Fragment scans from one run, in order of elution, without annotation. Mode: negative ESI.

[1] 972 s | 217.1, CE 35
   ProductMz          int
-------------------------
       132.3           26
       136.8            8
       138.4           19
       148.8           15
       152.2           55
       154.3           17
       156.3          100
       170.2            7
       172.3           10
       176.4           27
       188.2            5
       188.9           26
       196.3           51

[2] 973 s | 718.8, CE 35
   ProductMz          int
-------------------------
       254.6          100
       304.6           13
       318.5           13
       338.5           12
       346.6           12
       347.6           20
       376.4           13
       414.4           13
       434.5           18
       450.4           13
       477.7           13
       486.6           14
       494.4           14
       512.5           12
       514.5           40
       518.7           14
       534.6           14
       536.6           12
       552.5           12
       558.4           21
       578.6           20
       590.6           14
       598.7           34
       618.6           13
       638.7           18
       658.5           25
       698.6           25
       718.5           77

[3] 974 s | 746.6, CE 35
   ProductMz          int
-------------------------
       254.8          100
       280.5           30
       282.4           57
       306.1           13
       316.5           16
       324.5           25
       328.5           28
       330.4           22
       392.4           41
       416.4           14
       418.5           18
       428.4           15
       446.3           20
       452.6           26
       472.4           18
       482.5           13
       502.7           24
       526.5           14
       542.2           15
       554.8           15
       562.6           17
       582.6           30
       586.7           16
       666.7           18
       686.8           22
       706.6           36
       726.7           28
       746.7           61

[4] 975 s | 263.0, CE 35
   ProductMz          int
-------------------------
       128.2           19
       155.8           14
       156.3           59
       158.4           23
       178.4           64
       180.3           16
       190.1            7
       194.3           36
       198.3           43
       214.2            9
       216.3           23
       218.7           31
       220.6           32
       222.4           91
       223.2           21
       234.4           25
       242.3          100

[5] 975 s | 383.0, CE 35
   ProductMz          int
-------------------------
       166.7            9
       178.2            5
       202.4           12
       206.5            8
       218.3           15
       238.4           14
       253.9            9
       256.3            8
       258.4           15
       264.5           11
       274.6           17
       278.4           17
       282.3           16
       300.7            6
       302.4           47
       312.2            4
       314.4           47
       316.3           12
       320.3           20
       322.4          100
       324.5           10
       334.5            9
       336.5           16
       337.3            6
       339.4           12
       342.5           95
       354.7            4
       362.4           81

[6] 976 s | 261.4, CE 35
   ProductMz          int
-------------------------
       140.6           13
       154.3           48
       155.4            4
       158.4            4
       200.5            6
       213.5            4
       214.6          100
       216.5            6
       220.4            8
       240.5            7
       261.2           14

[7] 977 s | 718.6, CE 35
   ProductMz          int
-------------------------
       254.7          100
       304.6           16
       376.7           14
       382.5           12
       408.4            8
       410.4            9
       446.6           18
       454.3           29
       468.6           12
       474.5           21
       479.7           10
       484.8           11
       504.4           11
       506.5            9
       514.4           16
       534.6           30
       554.6           15
       558.5           10
       578.6           15
       592.5            9
       598.6           19
       618.7           26
       632.8            8
       638.6           13
       658.7           14
       678.6           29
       698.7            8
       718.5           89

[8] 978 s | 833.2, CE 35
   ProductMz          int
-------------------------
       280.9           22
       283.7           16
       304.4           15
       308.7           65
       309.6           23
       312.6           13
       314.0            5
       334.6           19
       338.4            8
       358.6           13
       403.4            5
       412.4            7
       426.3           10
       450.5           59
       454.4            7
       458.5            6
       474.6            8
       490.8            6
       507.9           17
       508.6           16
       514.3            5
       518.5            8
       520.6           10
       568.7            5
       624.5            8
       626.6            8
       628.6            5
       773.3          100

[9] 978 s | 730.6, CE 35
   ProductMz          int
-------------------------
       194.3           30
       254.4           60
       282.5           23
       308.6           25
       328.3           27
       358.4           62
       374.6           70
       392.6           27
       396.4           50
       410.6           30
       429.2           35
       432.4           25
       440.2           72
       442.6           25
       448.3           25
       465.8           52
       473.8           37
       484.4           38
       491.8           72
       496.4           38
       502.9           90
       507.4           30
       524.6           25
       546.5           37
       590.5          100
       626.7           33
       670.7           68
       730.7           90

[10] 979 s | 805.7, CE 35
   ProductMz          int
-------------------------
       254.7           73
       255.5           61
       280.7          100
       281.6           62
       323.2            4
       372.4            4
       417.7            9
       479.9           21
       480.7           26
       505.4            8
       505.8            9
       506.8           13
       537.7            5
       555.5            4
       745.3           71
       746.2            8
       805.7           17

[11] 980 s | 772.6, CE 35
   ProductMz          int
-------------------------
       280.5           19
       281.8           17
       282.5           28
       308.6          100
       314.3           11
       369.1           22
       376.2           22
       386.5           14
       482.4           14
       546.5           17
       632.5           11
       648.7            6
       672.7           22
       731.9           17
       752.7           47
       772.3           94

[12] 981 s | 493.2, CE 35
   ProductMz          int
-------------------------
       300.5           26
       302.5           18
       304.3           20
       306.4           20
       308.6           42
       318.6           15
       320.5           16
       322.5           16
       324.4           36
       326.5           20
       328.5           53
       342.4           16
       344.5           30
       346.5           34
       348.4           38
       352.5           23
       364.4           26
       366.5           25
       368.5           42
       372.4           50
       388.4           28
       392.4           56
       404.5           26
       406.4           16
       412.4           92
       432.4           98
       452.4           81
       472.5          100

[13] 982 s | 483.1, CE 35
   ProductMz          int
-------------------------
       278.4           22
       294.4           20
       298.2           37
       300.6           21
       310.5           16
       314.5           24
       316.5           39
       318.4           96
       330.5           22
       332.4           17
       334.4           26
       336.6           18
       338.4           72
       354.5           44
       356.5           38
       358.4           70
       360.2           18
       362.4           52
       364.0           33
       376.3           44
       378.6           34
       382.5           71
       402.4           45
       414.5           20
       418.4           29
       422.5          100
       442.4           56
       462.5           60

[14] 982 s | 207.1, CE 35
   ProductMz          int
-------------------------
       102.2           11
       114.3            7
       116.2           12
       118.3            8
       122.3           16
       136.5            8
       138.4           24
       142.4           22
       146.3           25
       158.1            7
       162.4          100
       166.3           51
       178.5           61
       179.2            9
       186.4           55

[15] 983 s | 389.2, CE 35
   ProductMz          int
-------------------------
       196.5            8
       198.3           10
       200.2            6
       239.5           18
       240.5           27
       242.6           20
       244.6           16
       260.2            5
       264.4            8
       282.5           29
       284.6           14
       288.5            8
       298.3            4
       300.3           36
       302.5            9
       304.5           23
       308.5           29
       309.5            9
       318.4            6
       320.3            6
       328.4          100
       340.4            9
       342.5           29
       348.4           62
       368.5           57

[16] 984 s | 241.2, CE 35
   ProductMz          int
-------------------------
       116.4           58
       130.3           23
       132.4          100
       136.9            4
       152.3           18
       154.4           45
       156.4           69
       172.2           23
       176.5           14
       178.8            7
       180.3           28
       182.4           43
       192.5           17
       194.4           23
       196.5           97
       200.5           35
       220.4           89
       225.2            6
       241.3           23

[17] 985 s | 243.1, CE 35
   ProductMz          int
-------------------------
       128.4           12
       130.3           15
       154.4           50
       156.4           17
       158.3           12
       172.3           22
       174.4           29
       178.4           29
       180.6           96
       181.1            4
       181.8           73
       192.2            7
       194.4           41
       198.4           44
       202.2           72
       214.6           12
       222.3          100
       223.2           25
       224.4           13
       243.3           12

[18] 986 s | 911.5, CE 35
   ProductMz          int
-------------------------
       300.8           13
       317.1           10
       331.4           16
       350.6            8
       358.7            9
       359.5           23
       375.5            9
       382.5           11
       391.5           10
       419.7            8
       425.4           22
       472.6           10
       512.5           10
       514.5           17
       522.4            8
       536.7          100
       574.6           11
       575.4           13
       597.6            9
       685.3           13
       710.6           23
       752.2           11
       770.7           14
       772.0           16
       775.1           36
       791.7           11
       871.8           39
       911.5           71

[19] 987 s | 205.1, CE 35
   ProductMz          int
-------------------------
       116.4           28
       120.2           72
       135.8            9
       140.3           11
       144.0           21
       154.5           12
       156.1           14
       160.5           45
       162.3           11
       164.3          100
       184.4           55
       185.5            9
       205.4           22

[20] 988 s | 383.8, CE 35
   ProductMz          int
-------------------------
       171.5            7
       193.6            6
       197.6            4
       207.5            4
       210.4            7
       211.4            8
       231.2            4
       233.3            8
       237.3            4
       239.3           10
       255.6            5
       259.5            8
       275.3            5
       283.3            6
       297.2            6
       299.3           16
       301.6            4
       303.3           25
       303.8            5
       315.5           14
       323.4           51
       335.7           10
       336.7            6
       343.5           34
       345.4            7
       363.4           52
       365.4            5
       383.5          100

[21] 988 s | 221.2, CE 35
   ProductMz          int
-------------------------
       104.1            9
       116.2            9
       132.2           12
       136.2           31
       154.2          100
       154.9           28
       156.4            6
       160.4           16
       172.4            4
       176.4           14
       178.5            4
       180.5           18
       192.4           24
       200.3           48
       221.4           12

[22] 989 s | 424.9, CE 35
   ProductMz          int
-------------------------
       194.4           10
       212.4            7
       232.6           11
       234.3           11
       240.3            8
       252.6           12
       254.4            8
       298.3           15
       300.5           24
       304.5           10
       308.3            8
       318.5           21
       320.4           21
       321.7            7
       322.6            9
       324.5           32
       328.4            8
       336.5           13
       340.5           22
       344.4           38
       356.4           12
       358.0           13
       362.8            7
       364.5          100
       376.2           14
       380.6           10
       384.5           63
       404.5           85

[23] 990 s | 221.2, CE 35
   ProductMz          int
-------------------------
       108.2            7
       110.5            9
       116.3           20
       132.4           18
       136.3           23
       140.3            7
       152.3           15
       154.4          100
       156.3           25
       157.0            4
       160.4           24
       161.2            5
       172.1            5
       176.4           15
       177.3           12
       180.3           47
       192.4           21
       193.1            7
       200.4           41

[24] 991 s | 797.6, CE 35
   ProductMz          int
-------------------------
       325.9            3
       330.5            3
       340.4            2
       341.5            2
       355.7            4
       357.5            1
       360.4            3
       368.5            1
       399.5            1
       412.6            4
       426.3            3
       429.4            1
       438.4            1
       447.2            1
       448.7            2
       459.3            1
       472.5            1
       525.6            3
       535.5            3
       549.8            1
       555.5            1
       593.7            6
       633.6            3
       689.6            5
       697.7            2
       738.0            1
       777.9            1
       797.4          100

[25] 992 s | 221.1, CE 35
   ProductMz          int
-------------------------
       116.2            6
       132.5            7
       136.2           10
       154.3          100
       156.2            7
       160.3           20
       160.9            7
       172.4           16
       174.3            8
       176.4           35
       180.4           21
       192.4           19
       193.0            4
       200.3           30

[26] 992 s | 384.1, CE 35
   ProductMz          int
-------------------------
       155.1           12
       165.0           22
       191.5            8
       206.0            5
       211.8           16
       216.4           12
       233.4            8
       236.2            7
       239.6           20
       253.6            9
       255.5            8
       257.1            7
       279.5           12
       283.1           11
       295.2           14
       299.6           20
       300.3            6
       303.4           23
       305.4            9
       315.5           19
       315.9            7
       319.5           15
       320.5           12
       321.3            5
       323.5           60
       338.5           13
       343.4           45
       363.5          100

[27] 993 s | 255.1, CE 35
   ProductMz          int
-------------------------
       118.3           12
       128.3            6
       142.3            7
       146.4           11
       150.4            8
       152.3           25
       166.5           29
       168.4            7
       170.3          100
       182.4            7
       186.3           24
       190.2            6
       194.3           17
       195.0            5
       210.4           11
       214.4           52
       234.6           27

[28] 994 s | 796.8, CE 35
   ProductMz          int
-------------------------
       326.4           20
       334.5           41
       336.1           17
       340.2           25
       392.4           20
       406.5           19
       412.3           27
       422.6           66
       438.5           25
       442.4           42
       446.8           20
       458.5           25
       470.5           41
       480.4           39
       484.4           41
       512.5           29
       532.7           41
       552.6           32
       558.3           56
       566.4           20
       578.6           37
       632.6           41
       676.7           75
       696.5           27
       716.6           20
       736.6           46
       756.8           27
       796.8          100

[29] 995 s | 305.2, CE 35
   ProductMz          int
-------------------------
       154.4           33
       154.9            9
       156.4           29
       178.6           14
       180.4           33
       192.0            4
       192.5           29
       198.4          100
       199.0           13
       200.3           20
       205.0            8
       216.5           39
       220.4           60
       224.3            7
       224.8            8
       230.8           10
       236.2            4
       236.7            3
       240.5           28
       244.4           64
       254.5           16
       256.3            9
       258.3           30
       264.4           85
       284.4           59
       285.1            4
       286.2            4

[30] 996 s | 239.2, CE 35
   ProductMz          int
-------------------------
       108.3            4
       124.1           13
       132.2            5
       134.5           15
       150.5           13
       154.3          100
       155.0            6
       158.3            6
       170.4           29
       174.1            6
       174.7           10
       178.4           30
       190.3           10
       192.1            5
       194.5           94
       195.4           16
       196.4           79
       198.4           23
       198.8           10
       210.5           26
       218.3           40
       222.2           12

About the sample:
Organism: Mus musculus
Acquired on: ABI Sciex 5500 QTrap
Preparation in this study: Lens homogenized in PBS, chloroform/methanol extraction with NaCl phase separation, dried organic phase reconstituted in chloroform/methanol; reversed-phase C18 LC, negative mode on ABI Sciex 5500 QTrap (EMS with IDA, precursor scans).
Sample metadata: genotype: wild type; time: embryonic day 18.5; method: EMS with IDA, negative mode, C18; material: embryonic eye lens; sample source: Eye lens tissue
Data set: Deficiency in glutathione peroxidase 4 (GPX4) results in abnormal lens development and newborn cataract
Repository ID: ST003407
